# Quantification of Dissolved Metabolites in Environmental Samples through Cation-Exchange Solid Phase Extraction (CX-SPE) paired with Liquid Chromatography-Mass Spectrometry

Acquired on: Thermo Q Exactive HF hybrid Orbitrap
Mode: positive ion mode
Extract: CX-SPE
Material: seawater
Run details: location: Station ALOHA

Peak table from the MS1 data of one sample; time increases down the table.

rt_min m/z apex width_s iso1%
8.55 113.084 1.7e4 12 -
8.57 125.130 6.0e4 9 -
8.57 114.067 2.4e4 19 -
8.57 551.211 2.1e4 17 -
8.57 198.113 1.9e4 8 -
8.57 92.071 1.8e4 9 -
8.58 405.200 1.0e5 136 -
8.58 149.014 2.4e4 32 -
8.58 352.047 2.2e4 25 -
8.58 135.044 2.1e4 45 -
8.58 141.102 2.0e4 15 -
8.58 202.108 1.9e4 14 -
8.58 252.025 1.8e4 10 -
8.60 503.124 9.9e4 22 31
8.61 180.984 1.4e5 9 -
8.61 448.165 2.9e4 29 -
8.61 146.118 2.7e4 36 -
8.61 368.601 2.7e4 18 -
8.61 474.647 2.7e4 18 -
8.61 79.125 2.4e4 14 -
8.61 233.915 2.1e4 20 -
8.61 118.069 2.1e4 6 -
8.61 331.202 1.8e4 8 -
8.63 461.140 1.2e5 24 -
8.63 164.093 2.6e4 21 -
8.63 456.156 2.4e4 15 -
8.63 492.238 1.8e4 20 -
8.63 156.991 1.7e4 11 -
8.64 657.256 2.8e4 34 -
8.64 178.058 2.4e4 87 -
8.64 173.071 2.3e4 41 -
8.64 226.054 2.2e4 36 -
8.64 140.057 1.9e4 6 -
8.64 137.071 1.7e4 16 -
8.66 212.033 1.3e5 135 -
8.66 474.145 6.2e4 22 -
8.66 106.053 5.4e4 19 -
8.66 475.144 4.3e4 18 -
8.66 427.155 2.6e4 11 -
8.66 579.689 2.6e4 20 -
8.66 394.234 2.4e4 27 -
8.66 275.104 2.2e4 17 -
8.66 349.994 1.9e4 17 -
8.68 127.050 5.7e4 21 -
8.68 445.667 5.4e4 24 -
8.68 222.113 2.8e4 44 -
8.68 229.199 2.3e4 6 -
8.68 294.952 2.2e4 53 -
8.68 153.066 2.1e4 15 -
8.68 219.113 2.0e4 12 -
8.68 216.124 1.9e4 25 -
8.68 140.959 1.8e4 9 -
8.69 78.956 2.9e4 48 -
8.69 189.020 2.4e4 45 -
8.69 393.292 1.9e4 13 -
8.71 467.147 5.7e4 22 -
8.71 197.027 4.8e4 9 -
8.71 550.710 4.8e4 24 -
8.71 174.113 2.9e4 43 -
8.71 314.018 2.8e4 19 -
8.71 141.139 2.0e4 16 -
8.71 313.144 1.9e4 47 -
8.71 67.030 1.8e4 14 -
8.72 152.057 1.1e5 12 -
8.72 154.050 1.0e5 22 -
8.72 180.102 4.1e4 26 -
8.72 156.051 2.1e4 8 -
8.72 218.936 2.0e4 22 -
8.72 212.165 2.0e4 5 -
8.72 148.112 1.8e4 16 -
8.72 416.374 1.8e4 7 -
8.72 312.145 1.8e4 13 -
8.72 407.050 1.7e4 12 -
8.74 193.010 5.9e4 10 -
8.74 388.125 5.1e4 9 -
8.74 154.057 3.8e4 10 -
8.74 200.112 3.8e4 12 -
8.74 256.118 3.4e4 10 -
8.74 93.035 2.1e4 7 -
8.74 180.109 1.7e4 7 -
8.75 236.149 7.2e4 21 -
8.75 358.270 3.2e4 14 -
8.75 187.144 2.3e4 11 -
8.75 142.123 2.3e4 76 -
8.77 106.053 4.8e4 7 -
8.77 340.620 2.5e4 22 -
8.77 110.080 2.1e4 12 -
8.77 138.028 1.8e4 10 -
8.78 195.000 4.9e4 10 -
8.78 174.039 4.0e4 10 -
8.78 505.121 3.9e4 22 -
8.80 181.034 4.7e4 81 -
8.80 462.143 2.5e4 26 -
8.80 144.928 2.4e4 73 -
8.80 140.107 2.0e4 16 -
8.80 252.025 2.0e4 6 -
8.80 102.055 1.9e4 33 -
8.80 109.102 1.8e4 9 -
8.82 173.092 5.8e4 17 -
8.82 88.022 2.3e4 70 -
8.82 616.264 2.3e4 13 -
8.82 184.061 2.0e4 25 -
8.82 371.093 1.9e4 6 -
8.82 108.081 1.8e4 16 -
8.83 105.045 8.7e4 13 -
8.83 179.085 5.8e4 12 -
8.83 112.062 4.3e4 20 -
8.83 411.261 2.8e4 31 -
8.83 126.078 2.8e4 31 -
8.83 167.093 2.5e4 7 -
8.83 207.124 2.3e4 13 -
8.83 185.165 2.3e4 23 -
8.83 137.108 2.2e4 13 -
8.83 202.108 2.2e4 7 -
8.83 275.278 2.0e4 14 -
8.83 100.040 1.9e4 22 -
8.83 452.322 1.8e4 22 -
8.85 532.722 2.1e4 19 -
8.85 154.087 2.0e4 12 -
8.86 147.048 9.9e4 13 -
8.86 165.058 8.1e4 15 -
8.86 105.074 4.1e4 187 -
8.86 554.633 3.1e4 18 -
8.86 188.129 1.8e4 15 -
8.88 106.053 5.6e4 66 -
8.88 226.054 2.6e4 19 -
8.88 227.254 2.4e4 28 -
8.88 243.134 2.2e4 28 -
8.88 272.152 2.1e4 35 -
8.88 106.066 2.1e4 8 -
8.88 237.076 2.0e4 19 -
8.88 501.099 2.0e4 5 -
8.89 166.087 6.3e4 16 -
8.89 525.654 5.9e4 18 -
8.89 210.059 3.4e4 26 -
8.89 382.201 2.5e4 29 -
8.89 153.074 2.5e4 9 -
8.89 292.015 2.4e4 32 -
8.89 164.107 2.1e4 18 -
8.89 341.104 1.9e4 15 -
8.91 607.143 4.3e4 13 -
8.91 448.194 2.2e4 21 -
8.91 227.175 2.2e4 5 -
8.91 128.071 2.0e4 21 -
8.91 91.042 1.8e4 16 -
8.92 84.081 7.2e4 9 -
8.92 124.040 2.7e4 61 -
8.92 163.087 1.9e4 11 -
8.94 556.030 1.0e5 11 -
8.94 373.072 5.2e4 13 -
8.94 767.117 5.1e4 12 -
8.94 500.598 5.1e4 11 -
8.94 344.941 4.9e4 9 -
8.94 205.947 4.8e4 15 -
8.94 315.158 4.7e4 15 -
8.94 534.048 4.6e4 10 -
8.94 581.086 4.1e4 9 -
8.94 453.012 4.0e4 16 -
8.94 252.138 3.9e4 40 -
8.94 138.969 3.1e4 51 -
8.94 717.006 2.6e4 9 -
8.94 475.541 2.5e4 7 -
8.94 224.992 2.5e4 11 -
8.94 262.144 2.3e4 11 -
8.94 98.985 2.0e4 12 -
8.94 103.095 2.0e4 16 -
8.94 185.961 1.9e4 8 -
8.96 129.066 1.5e5 16 -
8.96 105.045 8.2e4 9 -
8.96 140.034 5.5e4 14 -
8.96 199.939 2.4e4 10 -
8.96 411.028 2.2e4 9 -
8.96 153.066 1.8e4 16 -
8.96 258.156 1.7e4 6 -
8.97 161.983 3.6e4 11 -
8.99 158.081 2.5e4 27 -
8.99 220.133 2.5e4 31 -
8.99 121.029 2.3e4 15 -
8.99 92.071 2.1e4 31 -
8.99 526.653 1.9e4 14 -
9.00 420.108 6.5e4 18 -
9.00 584.159 4.6e4 16 -
9.00 213.160 3.2e4 60 -
9.00 608.138 2.9e4 11 -
9.00 466.991 2.2e4 45 -
9.00 233.112 2.0e4 23 -
9.00 817.229 2.0e4 12 -
9.00 178.987 1.9e4 11 -
9.00 140.057 1.8e4 10 -
9.00 284.197 1.7e4 9 -
9.02 217.118 4.3e4 18 -
9.02 146.081 3.9e4 13 -
9.02 79.042 2.7e4 30 -
9.02 233.915 2.1e4 14 -
9.02 664.101 1.9e4 9 -
9.02 217.107 1.9e4 19 -
9.02 326.160 1.8e4 7 -
9.04 136.076 4.5e4 10 -
9.04 336.326 2.3e4 13 -
9.04 290.073 2.3e4 15 -
9.04 492.238 1.9e4 18 -
9.05 469.705 2.4e4 48 -
9.05 722.511 2.2e4 28 -
9.05 209.154 2.2e4 8 -
9.05 107.071 2.0e4 28 -
9.05 420.611 2.0e4 6 -
9.07 182.081 9.3e4 14 -
9.07 133.064 3.0e4 26 -
9.07 216.067 2.4e4 40 -
9.07 340.620 2.3e4 9 -
9.07 141.139 2.0e4 9 -
9.07 148.112 1.9e4 7 -
9.08 447.160 1.4e5 13 14
9.08 256.059 6.8e4 48 -
9.08 467.147 4.6e4 13 -
9.08 168.066 4.1e4 24 -
9.08 429.199 3.6e4 32 -
9.08 462.143 2.7e4 8 -
9.08 225.010 2.6e4 13 -
9.08 314.018 2.5e4 8 -
9.08 237.076 2.1e4 10 -
9.08 281.150 2.0e4 12 -
9.08 162.076 1.7e4 10 -
9.10 251.055 6.2e4 17 -
9.10 406.204 2.5e4 10 -
9.10 187.144 2.4e4 11 -
9.10 463.137 1.8e4 8 -
9.10 496.221 1.8e4 5 -
9.12 186.222 1.8e4 9 -
9.13 61.068 3.1e4 43 -
9.13 144.928 2.6e4 13 -
9.13 224.092 2.2e4 8 -
9.13 154.050 1.8e4 5 -
9.13 156.991 1.8e4 6 -
9.13 175.108 1.7e4 17 -
9.15 245.079 1.8e4 5 -
9.18 198.124 1.6e5 5 -
9.18 176.093 1.6e5 4 -
9.18 247.131 1.6e5 4 -
9.18 162.103 1.5e5 4 -
9.18 96.056 1.5e5 5 -
9.18 123.056 1.5e5 4 -
9.18 144.077 1.4e5 5 -
9.18 108.056 1.4e5 4 -
9.18 195.088 1.3e5 4 -
9.18 160.108 1.2e5 4 -
9.18 69.045 1.2e5 6 -
9.18 229.120 1.2e5 5 -
9.18 168.077 1.2e5 5 -
9.18 169.097 1.2e5 4 -
9.18 159.113 1.2e5 5 -
9.18 244.119 1.1e5 5 -
9.18 228.124 1.1e5 7 -
9.18 246.135 1.1e5 5 -
9.18 239.150 1.0e5 4 -
9.18 230.140 1.0e5 5 -
9.18 252.145 9.9e4 6 -
9.18 137.071 9.9e4 6 -
9.18 238.130 9.8e4 4 -
9.18 121.076 9.8e4 5 -
9.18 107.061 9.3e4 5 -
9.18 245.115 8.7e4 6 -
9.18 194.129 7.9e4 6 -
9.18 131.118 7.7e4 8 -
9.18 245.151 7.5e4 6 -
9.18 96.081 7.0e4 6 -
9.18 215.104 6.9e4 7 -
9.18 167.155 6.8e4 40 -
9.18 157.134 6.6e4 5 -
9.18 93.045 6.6e4 177 -
9.18 200.103 6.3e4 9 -
9.18 284.161 5.8e4 11 -
9.18 161.092 5.7e4 6 -
9.18 120.056 5.4e4 6 -
9.18 84.045 5.4e4 7 -
9.18 68.050 5.3e4 4 -
9.18 229.082 5.1e4 12 -
9.18 379.172 5.1e4 17 -
9.18 176.140 4.8e4 12 -
9.19 71.061 1.6e5 6 -
9.19 232.120 1.3e5 5 -
9.19 189.114 1.2e5 4 -
9.19 105.045 9.8e4 19 -
9.19 273.147 8.0e4 5 -
9.19 243.135 7.2e4 4 -
9.19 420.121 6.8e4 6 -
9.19 162.113 5.1e4 6 -
9.19 521.217 3.8e4 40 -
9.19 227.175 3.6e4 28 -
9.21 179.012 6.0e4 10 -
9.21 289.176 3.3e4 20 -
9.21 198.149 2.2e4 15 -
9.24 112.040 3.7e4 9 -
9.24 211.294 3.5e4 37 -
9.24 158.081 2.8e4 19 -
9.25 255.021 4.6e4 21 -
9.25 79.042 2.5e4 8 -
9.27 398.579 3.3e4 23 -
9.27 246.243 2.6e4 5 -
9.27 154.050 2.0e4 7 -
9.27 174.113 2.0e4 12 -
9.29 65.027 4.0e4 171 -
9.30 561.083 6.3e4 21 -
9.30 171.124 4.5e4 7 -
9.30 180.088 3.7e4 10 -
9.30 621.038 3.7e4 18 -
9.30 142.134 3.6e4 7 -
9.30 158.118 3.2e4 21 -
9.30 203.104 2.8e4 7 -
9.30 170.118 2.8e4 38 -
9.30 256.131 2.8e4 9 -
9.30 533.102 2.7e4 19 -
9.30 532.104 2.6e4 7 -
9.30 180.102 2.3e4 22 -
9.30 195.113 2.2e4 12 -
9.32 474.145 6.1e4 22 -
9.32 426.559 3.7e4 19 -
9.32 188.035 2.7e4 8 -
9.32 366.052 2.6e4 7 -
9.32 424.105 2.6e4 7 -
9.32 442.275 2.4e4 9 -
9.32 133.063 2.4e4 27 -
9.32 485.517 1.8e4 8 -
9.33 149.027 3.3e4 9 -
9.33 174.088 3.3e4 17 -
9.33 209.103 3.2e4 9 -
9.33 173.071 1.9e4 7 -
9.33 88.022 1.7e4 8 -
9.35 121.102 1.6e5 12 -
9.35 334.203 9.0e4 9 -
9.35 327.159 5.6e4 9 -
9.35 429.198 3.6e4 38 -
9.35 373.096 3.5e4 10 -
9.35 212.901 3.5e4 50 -
9.35 102.055 3.3e4 24 -
9.35 258.157 3.2e4 12 -
9.35 619.041 3.1e4 19 -
9.35 492.324 2.8e4 50 -
9.35 431.148 2.6e4 7 -
9.36 191.054 1.0e5 13 -
9.36 152.046 8.8e4 14 -
9.36 135.044 4.0e4 20 -
9.36 562.083 3.1e4 21 -
9.36 152.093 2.6e4 7 -
9.36 226.108 2.6e4 31 -
9.38 76.103 6.2e4 10 -
9.38 407.953 6.1e4 18 -
9.38 288.290 2.9e4 8 -
9.38 154.087 2.5e4 13 -
9.38 98.985 2.0e4 7 -
9.39 397.580 5.1e4 20 -
9.39 152.071 4.0e4 17 -
9.39 288.156 2.9e4 16 -
9.39 224.092 2.8e4 66 -
9.39 579.278 2.4e4 24 -
9.39 298.177 2.2e4 12 -
9.39 455.539 2.0e4 10 -
9.41 168.069 1.1e5 97 -
9.41 208.119 1.0e5 10 -
9.41 409.950 6.8e4 14 -
9.41 713.068 4.3e4 5 -
9.41 711.070 3.7e4 6 -
9.41 133.061 3.5e4 23 -
9.41 343.296 3.1e4 31 -
9.41 166.109 3.1e4 9 -
9.41 135.067 3.0e4 18 -
9.41 197.140 2.7e4 12 -
9.41 114.055 2.6e4 14 -
9.41 227.251 2.5e4 69 -
9.41 118.111 2.5e4 11 -
9.41 252.138 2.4e4 12 -
9.41 718.023 2.3e4 5 -
9.41 171.077 2.1e4 14 -
9.41 231.123 2.0e4 7 -
9.41 323.175 2.0e4 7 -
9.43 351.992 9.4e4 19 -
9.43 715.064 5.6e4 6 -
9.43 89.035 2.9e4 26 -
9.43 251.991 2.9e4 22 -
9.43 121.029 2.7e4 14 -
9.43 146.081 2.2e4 17 -
9.43 277.200 2.2e4 30 -
9.43 168.066 1.7e4 13 -
9.44 82.946 1.1e5 17 -
9.44 216.096 3.4e4 59 -
9.44 243.150 3.2e4 29 -
9.44 369.599 3.0e4 8 -
9.44 272.152 2.8e4 10 -
9.44 285.182 2.6e4 31 -
9.44 124.040 2.4e4 15 -
9.44 452.322 2.4e4 6 -
9.44 153.066 2.3e4 12 -
9.44 184.060 2.2e4 16 -
9.44 181.097 2.0e4 11 -
9.46 505.121 6.8e4 27 -
9.46 427.558 3.9e4 18 -
9.46 96.922 2.8e4 14 -
9.46 292.015 2.8e4 22 -
9.46 467.909 2.7e4 12 -
9.46 120.081 2.4e4 5 -
